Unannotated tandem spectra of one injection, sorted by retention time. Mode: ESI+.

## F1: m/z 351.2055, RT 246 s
351.205 100
335.211 3
349.188 3
237.064 2
333.194 1
237.094 1
273.084 1
255.081 1
184.052 1
296.217 1
256.082 1
135.058 1
247.072 1
67.023 1
179.085 1
333.164 1
257.086 1

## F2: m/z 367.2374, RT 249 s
367.237 100
365.224 33
184.055 7
247.070 6
140.012 5
333.168 4
136.908 4
269.109 3
159.096 3
211.050 3
151.023 3
156.975 3
198.077 3
179.085 3
275.190 3
321.164 3
287.100 3

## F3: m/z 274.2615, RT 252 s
274.261 100
256.250 17
88.047 11
106.059 9
102.065 5
70.034 3
230.231 3
257.253 2
212.221 1
85.072 1
71.055 1
107.064 1

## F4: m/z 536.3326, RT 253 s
184.054 100
104.081 18
518.321 11
534.317 8
185.058 6
124.975 4
519.325 3
86.068 3
258.097 2

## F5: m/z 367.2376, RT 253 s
367.238 100
365.220 19
365.153 8
140.012 5
184.054 5
365.182 4
347.144 4
321.165 4
335.213 4
123.091 3
196.075 3
224.073 3
95.056 3
163.089 3
271.073 3
267.145 3
351.177 3
349.223 2
123.054 2
97.074 2
98.953 2
105.043 2
208.078 2
107.058 2
229.178 2
137.072 2

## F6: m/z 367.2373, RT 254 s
367.237 100
365.222 15
95.057 4
184.055 4
195.081 3
365.186 2
347.146 2
208.078 2
211.049 2
241.067 2
86.070 2
140.013 2
267.146 2
247.914 2
234.140 2
151.089 2
196.080 2
253.103 2
135.094 2
159.098 2
349.189 2
93.044 2
269.094 2
365.155 2
237.069 2
251.070 2
70.036 2
137.032 2
137.074 2
136.909 2
123.054 1
249.131 1
349.162 1
147.096 1
199.050 1
247.065 1

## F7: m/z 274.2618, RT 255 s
274.261 100
256.249 17
106.061 8
88.046 8
93.041 6
105.045 6
212.222 4
102.065 3
257.252 3
193.036 3
143.140 2
128.009 2
140.016 2

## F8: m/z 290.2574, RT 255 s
242.233 100
290.257 48
88.047 17
243.235 14
118.061 9
272.247 5
122.057 4
228.216 2

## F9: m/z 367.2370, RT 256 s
367.236 100
365.220 10
140.014 3
109.077 3
365.154 3
184.052 3
195.082 3
347.144 3
365.184 3
81.039 2
211.049 2
107.059 2
229.059 2
351.175 2
247.086 1
137.073 1
253.102 1
233.051 1
349.226 1
124.982 1
131.064 1
321.177 1
95.056 1
250.214 1
281.091 1
240.142 1
207.050 1
285.088 1

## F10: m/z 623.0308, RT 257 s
623.032 100
540.004 84
477.986 30
558.016 26
475.990 17
393.963 16
455.983 12
331.945 10
413.972 10
415.970 10
541.008 8
351.951 7
289.932 6
457.979 5
395.959 4
329.949 4

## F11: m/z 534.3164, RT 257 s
184.054 100
104.081 12
534.315 11
185.058 5
124.976 4
86.068 4

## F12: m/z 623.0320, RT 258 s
623.031 100
540.004 75
477.986 28
558.014 25
393.964 17
475.990 14
455.984 12
415.965 12
413.971 10
541.007 8
331.943 7
351.952 5
457.979 4

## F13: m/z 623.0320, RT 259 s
623.031 100
540.004 88
477.985 33
558.016 29
393.965 19
475.991 17
455.982 17
415.966 14
413.970 13
331.944 11
541.007 9
351.950 7
457.981 6
290.915 6
289.929 5
329.950 4
287.937 4
391.968 4
184.054 4
353.948 4
395.961 4
269.924 4
333.941 4
291.928 3

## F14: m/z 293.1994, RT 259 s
163.091 100
149.074 90
95.021 89
107.023 79
131.062 52
105.043 50
107.059 41
293.199 34
79.026 31
151.089 31
91.027 28
275.189 26
95.059 26
229.181 25
133.078 24
121.039 23
93.043 23
209.100 22
117.046 20
159.096 20
121.077 20
145.078 19
173.113 19
119.063 18
161.116 16
147.095 16
149.111 13
109.073 13
133.042 12
143.061 12
108.023 11
81.038 10
135.094 10
165.107 10
175.093 10
125.072 10

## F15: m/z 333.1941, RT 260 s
333.194 100
331.180 14
317.199 11
331.235 9
147.092 8
205.102 6
277.164 6
79.024 5

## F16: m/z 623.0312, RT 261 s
623.033 100
540.004 92
477.986 32
558.015 25
455.984 18
475.989 17
393.963 17
413.970 12
415.966 11
331.944 8
541.006 8
351.951 5
457.982 5
289.930 4

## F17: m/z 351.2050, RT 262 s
351.205 100
349.161 54
331.148 15
275.187 9
133.077 7
333.162 6
231.035 6
184.055 5
91.027 5
213.021 4
151.092 4
251.082 4
159.092 4
211.082 4
135.058 4
237.067 4
105.043 4
135.093 3
229.055 3
177.005 3
335.186 3
178.116 3
269.091 3
161.075 3
273.093 3
175.009 3
255.076 3
185.045 3
193.071 3
225.092 3
119.064 3
233.068 3
153.068 3
163.089 2
146.975 2
93.042 2

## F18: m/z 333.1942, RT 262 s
333.193 100
317.195 4
93.042 4
159.098 3
331.148 3
278.209 3
133.077 3
275.190 2
147.093 2
251.079 2
247.071 2
67.022 2
189.025 2
91.028 2
211.082 2
157.078 2
163.089 2
161.076 2
121.078 2
123.092 2
111.055 2
83.056 2
135.097 2
81.040 2
131.063 1
69.038 1
162.117 1
213.028 1
171.015 1
149.106 1
120.059 1
145.080 1
275.098 1
105.044 1
199.007 1
315.190 1

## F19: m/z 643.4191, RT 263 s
333.194 100
335.210 54
334.198 22
336.213 10
337.222 3

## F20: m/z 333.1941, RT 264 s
333.195 100
109.077 37
95.058 31
135.095 24
161.112 18
279.222 18
141.067 17
97.074 16
155.085 14
93.042 13
97.038 11
251.222 11
107.057 10
125.073 10
145.081 10
181.138 10
190.937 9
86.069 9
91.024 9
331.181 9
159.114 8
187.007 8

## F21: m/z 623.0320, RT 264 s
623.032 100
540.004 81
477.986 34
558.015 26
455.984 16
475.988 15
393.963 14
413.972 11
415.964 11
331.944 9
541.003 9
351.951 7
457.978 5
289.931 5
353.949 4

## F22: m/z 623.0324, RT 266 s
623.032 100
540.004 83
558.015 30
477.986 29
475.989 18
455.983 16
393.963 16
415.968 13
413.970 13
331.944 9
541.008 8
351.951 6
289.931 5
333.941 4
353.948 4

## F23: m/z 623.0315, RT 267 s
623.032 100
540.004 96
477.987 33
558.016 29
475.989 21
393.963 18
455.983 17
415.966 12
413.973 12
541.005 11
331.943 10
351.953 7
457.978 6
353.947 5
289.932 5
373.956 5
329.950 5
125.968 5
291.927 4
395.957 4
333.939 4
269.924 4

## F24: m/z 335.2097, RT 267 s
335.209 100
333.192 17
95.057 6
109.042 4
165.024 4
301.205 4
109.075 4
105.044 4
185.112 4
121.038 3
149.109 3
217.141 3

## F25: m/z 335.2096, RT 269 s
333.193 100
335.209 85
225.093 7
183.098 3
195.119 3
95.059 2
195.076 2
259.158 2

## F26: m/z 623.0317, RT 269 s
623.031 100
540.004 83
293.200 38
477.985 29
558.016 25
393.963 16
475.990 16
455.982 15
413.970 12
415.966 11
331.944 9
541.008 9
209.099 7
351.951 6
353.949 6
333.194 6
457.978 5
294.205 5
289.932 5

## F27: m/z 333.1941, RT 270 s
333.194 100
95.058 2
279.221 2
109.074 2
121.076 1
93.042 1
95.022 1
315.184 1
105.044 1
293.196 1
209.101 1
331.144 1
133.081 1
187.051 1
67.024 1
243.188 1
201.064 1
233.213 1
149.105 1
81.003 1
167.124 1
131.063 1
136.063 1
139.048 1
107.019 1
163.088 1
316.181 1

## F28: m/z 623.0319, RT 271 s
623.032 100
540.004 80
477.985 28
558.014 24
393.964 16
475.988 14
455.981 13
415.967 10
413.970 9
541.007 9
331.944 8
457.978 5
351.953 5
289.929 4
184.054 4

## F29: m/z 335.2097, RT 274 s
335.210 100
333.196 39
135.058 8
235.119 7
136.908 6
209.081 6
301.203 5
100.049 4
109.075 4
193.976 4

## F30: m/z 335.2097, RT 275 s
335.209 100
333.192 15
195.080 3
227.044 2
81.039 2
125.073 2
179.082 2
118.061 1
135.058 1
133.082 1
105.044 1
123.058 1
291.185 1
207.079 1
69.039 1
163.091 1

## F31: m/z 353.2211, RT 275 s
353.221 100
211.076 18
245.053 5
228.047 3
247.073 3
351.210 3
154.103 3
212.082 3
227.042 2
172.114 2
184.056 2
131.063 2
217.060 2
209.035 2
211.042 2
294.232 2
351.176 2
83.056 2
109.076 2
335.180 2
263.067 2
263.119 2
195.121 1
261.169 1
179.085 1
265.061 1
163.051 1
135.094 1
95.022 1
137.075 1
227.075 1
259.071 1

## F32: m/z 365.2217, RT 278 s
365.222 100
81.040 5
333.194 5
349.217 4
161.110 4
363.207 4
107.061 4
97.038 4
277.203 4
251.113 3
95.056 3
293.196 3
231.193 3
109.075 3
278.215 3
260.194 2
162.111 2
135.094 2
229.059 2
123.091 2
121.073 2
83.022 2
132.078 2
147.094 2
195.084 2
351.182 2

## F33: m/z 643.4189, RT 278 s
335.210 100
333.195 20
336.213 15
331.180 6
337.263 4
332.180 3
334.195 3
184.056 3

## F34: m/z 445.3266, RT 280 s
317.237 100
318.241 26
399.318 16
445.326 15
135.057 10
215.089 9
173.076 9
427.315 8
145.078 7
197.116 7
187.093 6
417.334 6
191.088 6
97.074 6
161.076 6
233.102 5
171.097 5
175.093 5
111.091 5
132.078 5
159.096 4
83.057 4
400.321 4
215.127 4
183.097 4
184.055 4
169.080 4
121.040 4
123.092 4
185.116 4
283.156 4
105.042 4
225.113 3
319.245 3
369.189 3
173.112 3

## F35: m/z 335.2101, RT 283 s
335.209 100
333.194 25
137.036 12
135.058 7
319.218 5
131.062 3
81.039 3
143.063 3
152.061 3
133.079 3
161.109 3
184.056 3
125.036 3
263.148 3
149.108 3
165.031 3
161.075 2
137.073 2
165.073 2
123.059 2
105.042 2
163.053 2
151.050 2
235.156 2
132.064 2
309.234 2
209.061 2

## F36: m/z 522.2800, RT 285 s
337.265 100
106.024 65
338.268 33
173.001 19
360.266 19
350.260 16
88.011 13
154.989 13
263.223 12
98.957 9
184.055 7
109.075 7
95.058 7
342.256 6
351.265 6
81.040 5
245.213 5
121.075 4
361.268 4
123.094 4
339.270 4
93.043 4
264.226 4
314.261 3
133.078 3
107.025 3
135.095 3
91.025 3
333.197 3
67.024 3
201.110 3
319.250 2
145.082 2
83.056 2
149.108 2
343.256 2

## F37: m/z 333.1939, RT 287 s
333.195 100
105.045 6
95.059 6
223.048 4
179.047 4
225.027 4
183.057 4
109.073 4

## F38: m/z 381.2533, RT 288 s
381.253 100
367.171 43
349.162 23
368.175 11
350.165 10
331.147 5
321.174 4
213.030 3
109.077 3
369.174 3
249.094 2
251.085 2
207.100 2
232.042 2
255.077 2
137.073 2
164.065 2
161.076 2
351.236 2
292.081 2
379.202 2
379.331 2
332.154 2
95.056 2
209.100 2
165.087 2

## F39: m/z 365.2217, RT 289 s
333.194 100
365.221 34
334.197 13
349.156 3
335.202 3
237.096 2
363.205 2

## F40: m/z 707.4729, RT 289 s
365.222 100
393.253 82
391.238 61
333.193 45
366.226 30
184.055 28
394.258 19
392.242 17
334.198 12
337.224 10
335.208 8
359.209 8
341.200 8
367.230 7
381.254 6
395.236 6
395.263 5
527.334 4
377.226 4
367.168 4
353.194 4
337.267 4
399.205 3
705.407 3
397.175 3
371.202 3
704.361 3
275.185 2
396.235 2
607.382 2
86.068 2
351.200 2
363.210 2
393.184 2
373.232 2
133.078 2

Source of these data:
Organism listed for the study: Several mushrooms species
Acquired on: impact HD
Material: mushroom fruiting body tissue
Setting: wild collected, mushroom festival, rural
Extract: methanol
Project: Mount Pisgah Mushrooms 2019 Samples
Repository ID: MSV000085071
